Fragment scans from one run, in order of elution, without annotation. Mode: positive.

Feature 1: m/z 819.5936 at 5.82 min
192.9928 3
246.1752 4
255.2337 3
297.0358 4
321.1448 16
324.0713 3
337.2097 6
386.0529 4
397.2412 3
397.7372 3
407.2188 3
410.9904 3
421.2325 100
422.2342 22
448.7041 3
500.2605 4
527.3484 6
614.0783 3
635.6871 3
657.3890 4
734.3657 4
738.0320 4

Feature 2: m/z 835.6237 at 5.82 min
150.9541 77
229.0788 86
261.1171 77
265.0906 71
281.1714 74
288.1820 87
337.2718 79
357.2092 81
360.0960 77
365.1284 71
401.1377 100
412.2743 71
417.2227 71
421.2391 92
443.3079 71
457.6980 92
487.5413 84
547.2910 81
553.2897 73
577.1810 73
666.3690 74
696.4130 77

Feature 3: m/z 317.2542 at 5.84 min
151.1204 21
154.8345 23
155.0352 23
155.1070 26
162.9817 27
191.0212 26
199.0947 19
205.1120 27
229.0789 28
251.1458 31
253.2126 24
258.9991 29
266.1577 19
272.1354 29
278.1563 34
289.1185 31
290.2193 21
296.1516 29
314.3412 62
315.1418 20
315.2242 17
315.3451 100

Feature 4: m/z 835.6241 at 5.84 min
237.0259 77
246.0285 84
247.1503 84
268.8168 74
315.2301 79
317.2083 74
334.1725 82
334.2125 82
339.1822 80
341.1348 82
370.1881 100
373.1499 82
422.2415 75
438.2067 93
498.9794 80
516.3536 77
523.2226 80
539.3082 77
651.2246 75
733.4600 82
785.7209 80
833.4899 90

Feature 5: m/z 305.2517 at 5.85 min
126.0936 52
131.0038 56
148.1312 46
150.0605 64
163.0884 66
199.0554 47
201.1554 47
205.1861 43
213.1581 40
215.1763 40
223.2134 46
260.2014 41
265.1458 54
266.1440 74
275.1508 100
298.1618 47
299.0181 41
303.1444 40
303.2325 89

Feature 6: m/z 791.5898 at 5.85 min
121.1005 86
127.0384 86
140.1426 89
171.1035 100
229.0819 80
241.1523 78
255.0367 78
259.0855 78
259.1560 84
265.0680 87
274.0692 80
281.1580 89
301.0829 82
313.2758 80
373.1782 78
394.2997 95
421.2321 100
515.3163 96
533.3521 87
744.2786 100
789.4372 80
789.5020 84

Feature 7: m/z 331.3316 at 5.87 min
71.9329 11
97.1040 9
109.1008 16
123.1154 13
135.1187 8
143.0933 8
169.1903 9
180.0897 8
207.0917 10
211.0712 9
219.2078 10
221.2263 8
239.2353 83
240.2389 9
247.1240 9
257.2502 23
269.3030 10
279.2328 11
291.1997 8
313.2692 100
314.2793 19
329.3223 15

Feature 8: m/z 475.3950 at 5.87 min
97.0246 12
129.0513 13
139.1478 12
239.2358 24
240.2405 15
243.1743 12
267.0479 12
277.2077 13
305.2059 16
313.2709 100
334.1759 13
341.2719 15
351.1888 12
355.2825 24
362.1834 15
386.2990 21
415.2939 15
453.9929 12
454.9219 15
459.1849 12
466.2050 12
473.1980 17

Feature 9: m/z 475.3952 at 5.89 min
103.0397 9
127.0343 9
135.0540 9
166.0061 14
200.0702 9
203.0820 9
219.0851 9
239.2361 50
253.0416 9
257.2449 12
273.1014 9
300.0789 10
305.8982 10
313.2734 100
314.2763 32
396.6742 10
411.1921 9
420.0647 8
439.3063 10
440.3338 10
457.3194 14
473.2683 15

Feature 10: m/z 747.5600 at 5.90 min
190.0021 57
191.0982 65
205.0806 71
211.1523 68
241.0935 63
277.0620 60
289.1760 72
309.0947 62
323.1834 57
333.2382 59
341.2634 63
361.1655 59
371.2494 63
421.2228 100
493.1907 66
499.2639 69
503.7874 76
520.0002 75
577.3005 74
589.3354 65
716.4375 63
744.4344 60

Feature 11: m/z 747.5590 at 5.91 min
240.0840 82
253.2124 75
264.9674 73
309.2205 85
353.1772 84
362.9261 76
393.3083 89
395.1852 73
465.2945 75
477.2219 78
488.7282 91
506.3677 100
539.2802 76
567.1749 96
607.3798 76
615.2932 82
644.8463 78
659.5078 73
669.4030 76
681.3598 84
717.4069 85
745.4024 82

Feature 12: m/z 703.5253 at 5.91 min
125.0922 58
159.1128 61
165.0897 62
226.9512 58
243.2053 58
277.1746 65
290.1954 78
319.1924 68
341.0501 62
372.1624 97
403.2607 100
411.2887 60
425.2440 62
430.9136 60
435.2205 64
504.2384 72
519.6687 62
621.3089 61
655.1099 58
657.8043 60
659.1603 65
701.3210 69

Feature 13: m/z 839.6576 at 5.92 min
111.0412 49
127.0383 54
149.0578 50
268.1156 55
278.2192 42
279.0197 53
301.0862 42
313.2791 44
431.9180 42
505.1951 48
515.3227 78
526.2584 43
549.2571 41
559.3255 49
617.3568 42
621.3436 45
680.7781 58
707.9665 58
774.4044 41
782.3277 41
836.5079 47
837.4973 100

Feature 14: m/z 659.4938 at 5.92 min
156.1197 87
167.1439 72
215.9505 70
250.9029 65
256.1339 70
281.0578 65
293.1147 72
331.1669 77
348.1836 70
362.1531 64
388.0729 67
407.2307 64
487.1852 62
499.7574 100
500.0065 62
525.0128 81
543.3082 97
543.3824 71
550.2323 68
596.7255 81
616.3189 71
657.3502 72

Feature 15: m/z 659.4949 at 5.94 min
129.0468 55
217.0982 53
220.9297 52
225.0514 60
228.1759 57
262.8368 55
271.1413 53
276.1549 60
303.1371 69
320.1422 83
367.1805 61
383.2696 61
409.4059 61
434.2120 57
465.0367 55
471.3513 72
480.2609 56
501.1549 57
539.3954 69
543.7487 75
548.2918 71
657.8373 100

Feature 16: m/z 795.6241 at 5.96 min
158.9697 98
198.0513 70
231.1283 70
273.1801 69
367.2493 70
401.2330 73
431.2729 81
461.2467 69
485.2894 67
523.2722 66
533.2891 75
563.0118 78
597.4109 82
600.4255 70
685.3600 67
693.3384 73
733.3968 66
760.9661 85
762.4885 66
791.4747 100
792.4628 94
792.7141 67

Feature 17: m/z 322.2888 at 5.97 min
95.9777 97
151.1129 67
155.1440 74
158.0677 100
165.9753 75
200.0672 77
207.0974 86
229.0967 86
232.9320 74
239.9422 93
242.1172 98
245.2329 75
263.3114 63
265.0191 74
286.3200 84
292.1002 70
296.2746 100
304.2643 84
310.1520 65
319.2208 61
320.2527 79
322.2894 70

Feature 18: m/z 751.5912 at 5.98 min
105.9260 56
222.0938 57
293.2169 49
331.1782 50
413.2241 54
424.9156 53
435.1872 62
464.2476 49
499.8418 68
502.6977 58
535.5525 51
542.2371 56
597.2553 50
615.2767 69
674.2823 53
708.4111 50
717.4440 50
735.5201 56
738.5775 62
747.4479 82
749.4110 59
749.4601 100

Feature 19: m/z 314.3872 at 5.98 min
105.0696 74
123.8444 100
137.0594 69
157.1009 74
211.0856 96
212.1915 94
225.1321 65
247.9423 96
248.9037 70
274.1908 78
294.2366 72
296.2438 69

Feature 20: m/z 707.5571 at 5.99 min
177.0925 77
178.1268 93
183.1146 72
193.1309 80
209.9451 70
229.0847 88
274.1546 72
281.1778 70
304.0943 70
321.2364 77
331.1524 87
354.1913 87
372.1546 73
405.1811 90
491.0801 83
515.3000 100
536.8981 70
553.7996 83
627.4448 73
664.3665 88
704.4292 73
705.4068 90

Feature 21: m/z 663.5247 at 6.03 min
134.0912 56
149.0990 73
185.0748 50
222.1507 53
241.1705 56
243.1183 61
243.1556 56
255.2321 61
317.1371 50
357.3066 52
457.1571 52
503.3448 100
504.2873 52
504.3678 63
504.7477 66
587.1195 52
601.2693 50
628.3672 57
643.2299 50
650.3812 52
660.4022 87
661.4082 67

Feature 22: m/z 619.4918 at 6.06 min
109.1037 47
166.0830 47
193.0784 57
213.1696 55
239.2399 49
253.1048 42
268.0830 42
293.0500 44
313.2932 53
323.1332 49
379.2133 52
402.1505 44
410.9659 62
421.9796 44
446.6828 50
512.8141 50
535.2349 49
555.3007 64
555.8094 100
555.9326 43
593.4971 45
616.3782 50

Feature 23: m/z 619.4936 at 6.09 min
127.0763 65
141.1218 65
147.0262 94
158.0926 64
203.0705 65
251.1077 82
265.2621 62
282.2733 65
301.1619 67
306.1137 62
348.2799 61
351.2163 73
377.1774 73
399.3775 62
425.3530 100
437.4108 62
439.7572 67
475.3194 68
499.2633 76
549.2568 83
616.4025 68
617.8802 82

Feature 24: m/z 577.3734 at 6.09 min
112.9902 10
140.9830 12
147.0310 10
158.9971 18
177.1136 8
181.1192 8
185.0098 9
201.0056 14
275.0386 13
278.7038 8
295.1967 20
313.2102 12
331.2234 14
353.2620 14
415.2368 11
419.2304 14
511.2792 18
512.2892 8
531.2831 46
532.2831 21
533.2867 10
575.3741 100

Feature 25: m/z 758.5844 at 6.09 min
266.1432 12
275.1513 4
347.1712 3
347.6711 5
350.2622 3
356.1714 4
384.1851 5
431.2791 17
431.7847 4
512.3088 100
512.8124 57
512.8747 3
513.3136 22
513.8176 14
514.3088 9
514.8104 3

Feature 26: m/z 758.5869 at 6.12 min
266.1429 8
275.1490 6
313.2685 5
347.1688 6
431.2808 9
431.7803 5
432.2926 3
512.3085 100
512.8101 55
513.3127 18
513.8148 12
514.3220 6
514.8215 5

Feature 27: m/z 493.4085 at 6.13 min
239.2357 35
240.2381 11
257.2441 7
313.2728 100
314.2734 17
315.2798 4
331.2821 45
332.2864 13
337.2062 3

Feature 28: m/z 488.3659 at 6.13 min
109.0600 43
213.1172 46
221.1383 45
239.2360 56
313.2714 87
313.7052 51
331.2828 63
339.1635 48
367.1805 80
371.1647 45
381.7090 49
402.2233 53
419.2232 51
426.6895 54
441.9467 52
451.7777 47
458.2639 52
463.2458 63
485.2934 100
485.7849 53
486.2873 79
486.7961 64

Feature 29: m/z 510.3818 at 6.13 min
138.0186 12
147.0285 29
156.0333 12
158.9937 15
171.0018 12
173.9131 12
181.1889 11
205.0348 10
217.0357 17
239.2363 31
266.1443 41
275.1499 38
277.1584 12
293.0504 38
311.0594 14
313.2718 35
319.1958 10
331.2831 100
332.2831 32
361.1841 11
507.2839 11
508.3014 19

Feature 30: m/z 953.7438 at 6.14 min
137.0966 69
185.0775 71
245.1020 67
287.1543 100
350.1505 68
373.1879 88
391.1999 61
419.2177 87
463.2498 82
505.2686 69
515.3179 78
523.2605 64
552.3066 68
567.2911 72
595.3314 68
611.3093 89
639.3574 80
711.3721 77
712.3760 63
725.3812 97
739.4040 83
740.4084 74

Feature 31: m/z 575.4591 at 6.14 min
159.0248 24
199.0917 23
209.0119 20
242.2782 19
253.2186 21
283.2437 22
295.1896 19
331.2175 25
332.1888 22
359.1711 19
400.2689 25
426.7388 20
442.5368 21
470.2180 24
476.2744 23
502.2560 22
510.9139 23
511.2747 31
515.3408 26
527.9943 21
531.2845 100
532.2885 23

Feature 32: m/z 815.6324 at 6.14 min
199.1304 41
246.1093 36
255.2335 33
259.1109 36
301.1343 34
305.1223 33
371.1801 38
375.2012 36
385.1888 38
397.2368 34
426.2867 53
439.3108 34
486.1577 38
511.2378 39
512.3047 37
515.3159 100
516.3182 96
517.3116 36
559.4099 41
813.4044 33
813.5009 35
813.5488 37

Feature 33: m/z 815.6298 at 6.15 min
141.0911 30
179.0416 31
186.1295 31
190.0952 31
198.0989 30
268.0829 35
273.1341 35
331.2936 35
349.1831 31
377.2664 30
419.2287 30
515.3193 100
516.3329 46
624.2288 37
732.3280 30
748.4315 37
752.3128 34
756.8555 34
762.3347 31
782.4574 32
783.4460 35
813.4080 37

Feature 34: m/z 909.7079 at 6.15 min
159.0023 32
171.0625 69
197.0723 36
271.1521 64
287.1422 33
325.1994 34
331.1715 42
343.1701 37
344.1736 34
347.1653 38
419.2335 38
463.2467 37
464.2490 45
507.2747 87
551.3062 34
567.2911 36
594.3116 34
595.3239 39
667.3488 74
695.3740 100
709.3905 39
767.4254 48

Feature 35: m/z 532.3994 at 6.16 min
149.0504 18
183.1361 15
200.1214 14
321.1793 13
358.3456 15
362.0735 14
411.2079 14
413.7420 13
418.7155 15
419.7382 15
425.7241 14
457.2507 15
457.9829 15
458.7455 14
467.2525 100
467.7560 55
468.2647 31
469.2563 14
488.2574 13
509.3094 14
529.2709 23
530.3450 19

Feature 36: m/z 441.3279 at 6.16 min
101.0055 78
130.9983 63
142.9980 78
171.0591 72
177.1322 81
185.1290 81
187.0102 70
236.9154 80
251.0667 69
251.1266 92
257.0999 69
288.9288 88
303.9832 64
311.1867 77
329.1564 64
332.1707 67
345.6556 73
353.9891 100
391.1899 63
416.2473 64
419.2246 67
438.7689 70

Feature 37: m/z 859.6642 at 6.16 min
140.9305 78
274.1710 76
313.2120 72
353.1846 88
419.2328 75
435.2328 73
459.2614 82
473.2436 76
489.9034 76
513.2647 75
515.3166 94
516.3237 100
569.3006 79
573.3621 84
621.5468 97
651.3459 69
693.4135 79
700.7570 82
732.4249 70
746.4946 75
774.5425 90
857.4759 93

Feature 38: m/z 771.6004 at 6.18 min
226.9512 82
268.9929 84
344.2254 82
357.2278 75
389.1792 100
449.2183 76
449.2773 100
461.2896 89
477.0915 76
485.1536 87
491.3493 95
523.3179 84
523.8051 78
614.4183 84
632.1545 76
637.1276 80
637.6803 76
658.9305 76
700.2938 86
767.4313 89
768.3688 87
769.3786 86

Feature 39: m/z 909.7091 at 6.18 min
199.0961 85
199.1324 45
241.0996 71
243.1142 60
274.1438 79
288.1480 68
303.1477 55
331.1689 96
332.1762 86
347.1725 65
375.2036 55
386.1895 45
391.1918 62
499.1614 51
523.2655 48
567.3055 50
667.3346 70
668.3595 74
695.3752 100
738.4209 47
767.4293 62
776.3937 51

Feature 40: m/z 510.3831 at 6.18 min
130.9118 12
144.0781 12
147.0287 13
165.1303 11
239.2402 19
243.9445 12
275.1473 12
303.1096 15
313.2732 27
313.3284 15
327.1989 13
331.2817 14
337.1985 14
355.1321 11
359.6844 17
429.1844 11
436.7346 13
445.2415 100
498.7880 12
507.4206 13
507.7978 22
508.3318 19

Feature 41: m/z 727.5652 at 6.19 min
133.1022 38
145.1071 36
148.0004 44
178.0844 40
199.1303 58
211.0683 40
213.0650 50
227.1221 37
234.0846 40
313.2747 100
413.2639 48
421.2258 36
483.3669 46
485.2588 37
551.3485 36
554.3197 37
559.1043 44
601.3109 44
620.2379 51
626.8519 42
640.3767 37
695.4100 52

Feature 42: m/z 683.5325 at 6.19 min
135.0516 21
157.1084 24
187.0238 22
199.1319 100
200.0926 23
263.1113 21
295.0771 22
297.0150 23
340.6680 21
349.2390 24
359.1524 23
361.1880 25
362.1834 25
382.6818 29
391.1997 21
436.2964 21
468.7350 24
538.7673 21
602.1190 24
648.6571 23
677.4073 21
680.3680 21

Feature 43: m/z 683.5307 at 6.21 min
183.1012 40
185.0777 40
194.0419 41
199.1302 100
200.1343 38
220.9358 37
223.1420 40
243.1646 36
248.2151 47
260.1179 42
260.2078 36
271.1500 44
335.1198 46
358.2027 37
371.2187 40
409.2210 40
475.3198 38
515.3256 37
667.3605 37
674.8150 37
680.8769 40
681.0015 42

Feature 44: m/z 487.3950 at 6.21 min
71.8924 16
139.0493 21
225.1221 16
273.1802 16
307.2710 24
309.1996 17
313.2695 20
365.1494 16
366.1429 16
384.1431 16
407.3352 18
423.2242 100
423.7377 44
424.2474 18
424.7230 18
425.1579 17
445.2582 17
453.2215 16
466.2051 17
480.3007 18
481.7670 18
485.7856 18

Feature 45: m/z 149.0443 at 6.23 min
93.0373 32
97.9904 34
98.0949 29
105.9528 30
119.1397 27
121.0250 73
122.0263 34
123.9608 24
130.0072 29
132.0028 80
133.9590 100
134.0844 24
147.1196 33

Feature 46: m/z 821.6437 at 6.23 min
131.0872 51
155.0697 56
183.0999 100
241.1058 86
243.1165 67
260.1165 56
285.1228 56
307.2640 66
331.1719 80
375.1964 61
389.1687 68
417.2032 87
461.2345 77
463.2442 91
479.2454 57
579.3000 92
593.3056 52
608.3336 55
621.3433 51
679.4035 67
817.5445 51
819.4573 73

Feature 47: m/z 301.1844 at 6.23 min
107.0905 87
123.0794 63
131.0029 85
141.1527 70
154.0900 100
157.9752 67
162.9639 63
175.1075 63
179.1456 87
179.9588 83
211.0712 68
220.9594 73
230.8986 75
251.1646 72
258.2737 72
261.0366 73
262.1212 80
279.0563 67
279.1495 95
285.0822 73
294.0627 87
297.0597 83

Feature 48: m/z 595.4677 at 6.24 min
109.0995 65
135.1164 80
143.0861 82
147.1011 70
170.1001 54
173.0927 56
199.1311 84
200.1067 63
256.2966 66
259.1559 55
283.0966 72
285.2267 56
331.2865 54
401.1255 65
415.7158 65
506.3185 55
519.1608 72
529.2391 55
553.2895 59
581.2949 61
593.2596 62
593.2968 100

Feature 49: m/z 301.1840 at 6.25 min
62.8912 17
118.0647 14
120.0821 13
123.1169 15
137.1317 17
147.0311 32
156.0352 16
173.1372 15
185.0641 16
221.0866 13
240.1327 15
245.0803 12
249.1816 13
259.2840 14
262.0568 14
274.1414 13
278.1428 15
279.1506 100
285.1797 14
297.9761 13
299.1635 18
299.2000 37

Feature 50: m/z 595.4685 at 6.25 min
99.0828 44
147.0818 49
191.1311 39
199.1295 100
203.0678 39
208.0522 45
216.9869 39
237.0748 50
253.1427 50
281.1278 44
286.3234 44
302.1783 43
317.1194 39
325.2006 47
345.1490 46
353.3231 44
423.2273 43
457.1743 43
512.2284 44
532.9905 41
547.2488 41
558.2717 47

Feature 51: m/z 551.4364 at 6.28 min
124.1193 91
125.0544 61
172.1202 56
199.1320 100
200.1265 65
201.0933 71
241.1893 68
251.2309 75
257.1927 64
270.3066 61
301.1415 61
301.2037 59
302.1369 60
402.1986 61
449.5391 60
469.2221 59
471.6695 83
473.3262 65
476.7918 64
489.7584 80
503.1265 65
549.2574 79

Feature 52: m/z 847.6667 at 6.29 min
140.9565 90
140.9873 85
160.0153 71
163.1189 74
344.8794 75
357.1490 71
373.2283 75
393.2651 84
401.1457 80
419.4026 75
429.3330 72
434.2249 97
487.1942 71
515.2056 74
565.2673 80
645.2054 71
695.4155 90
710.3038 74
744.7781 100
785.2412 85
845.5479 87
845.5916 77

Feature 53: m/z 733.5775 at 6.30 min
111.0391 62
184.1061 60
200.0956 88
213.1146 60
216.0881 73
243.1156 74
274.1615 66
285.1320 88
301.1465 74
345.1419 85
357.6796 60
358.2029 60
373.1856 94
375.1940 83
419.2227 100
519.2830 74
533.2957 89
659.6821 74
688.3701 60
713.7982 62
729.4680 95
730.4766 100

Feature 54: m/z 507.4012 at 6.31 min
112.0480 63
162.0912 59
172.0706 65
199.1425 83
200.1407 73
211.0569 56
237.9153 68
240.2415 68
298.9665 67
301.1367 60
317.1068 100
357.1788 59
369.1399 55
370.1882 58
371.1882 67
381.2275 60
398.0787 58
433.0896 62
445.2417 65
449.2355 91
484.0720 79
491.3012 94

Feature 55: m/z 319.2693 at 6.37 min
119.0180 61
147.0286 60
153.0319 54
156.0401 70
165.1251 84
174.0521 85
176.1033 64
181.0174 57
199.1478 61
226.1064 78
233.1111 55
234.1118 66
257.1062 67
279.1489 79
282.8586 60
307.6999 64
317.2086 100

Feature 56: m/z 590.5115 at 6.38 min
107.0822 28
159.0173 25
182.0739 26
189.1278 27
235.1390 26
247.2005 32
262.1081 33
278.1692 28
288.9456 28
291.2278 39
295.0939 29
335.2497 44
383.2267 26
401.2448 29
432.4761 31
433.2711 32
509.2814 40
523.3129 32
573.2999 27
573.3983 100
574.3936 44
577.7111 32

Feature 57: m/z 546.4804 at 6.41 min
121.0654 23
123.0705 25
133.0836 20
153.0394 27
167.1027 21
190.0733 29
215.0915 21
229.1359 21
242.9199 21
246.0970 26
260.1274 21
306.6677 21
335.2524 23
385.6774 21
403.2290 26
465.2447 21
529.3770 87
530.3840 31
531.3853 32
543.3394 100
543.9796 22
544.3453 52

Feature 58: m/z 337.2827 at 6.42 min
154.1615 6
155.1117 6
166.0961 11
177.1232 100
178.1308 6
185.0981 7
194.1277 6
195.0997 21
205.0518 7
207.0983 14
221.1047 6
229.0739 6
229.1110 7
233.1840 6
235.1267 18
258.2830 11
262.2044 6
279.1536 18
319.2223 21
333.6956 6
335.1218 11
335.1805 11

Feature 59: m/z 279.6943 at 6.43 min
106.0161 21
113.1331 24
119.0827 33
123.1137 43
125.1321 43
131.0003 59
135.0484 29
139.0069 23
147.1179 27
149.0216 100
150.0262 21
153.0861 21
153.1230 23
156.0330 60
165.1258 33
169.1229 21
206.0876 22
219.0996 22
221.2255 23
245.2246 77
263.2364 79
278.1625 26

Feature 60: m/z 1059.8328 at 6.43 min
161.1372 4
163.0730 3
279.1558 4
402.4575 3
407.2424 3
430.7397 3
462.3027 3
538.8103 4
540.4125 3
541.3330 100
542.3356 49
543.3391 14
544.3456 5
604.2836 3
628.3321 3
763.3401 4
826.5104 5
990.0011 3

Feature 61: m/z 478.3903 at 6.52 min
105.0696 47
109.0663 54
145.0328 41
165.0920 54
169.0635 44
176.1378 40
186.9232 42
211.0658 59
245.1707 61
257.1032 51
258.1285 42
307.0624 41
307.1733 43
315.1872 56
329.1946 46
333.1835 53
335.1917 51
336.0265 53
345.0270 43
434.2609 100
445.2329 48
449.2798 60

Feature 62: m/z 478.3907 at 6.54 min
125.0966 27
162.1266 24
169.0479 21
171.0383 27
211.0639 38
230.0767 22
231.1314 22
251.0762 28
282.1995 20
301.1636 22
354.2026 20
355.2146 24
391.2036 21
399.7993 21
414.1955 20
434.2565 100
434.3531 20
435.2503 54
448.2715 33
449.2777 26
475.3349 26
476.3484 20

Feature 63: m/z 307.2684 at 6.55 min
133.0976 47
147.0263 65
158.9772 44
165.1252 41
175.1461 43
179.0816 59
181.0952 52
183.0688 43
215.1966 56
217.1599 41
233.0687 65
273.1867 43
275.1374 43
285.1863 52
305.1629 83
305.2023 100

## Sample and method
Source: Cyanobacteria
Mass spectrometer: maXis
Preparation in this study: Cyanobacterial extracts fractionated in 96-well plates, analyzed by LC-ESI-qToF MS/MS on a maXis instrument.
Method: LC-ESI-qToF MS/MS, maXis
Dataset: Cyanobacteria
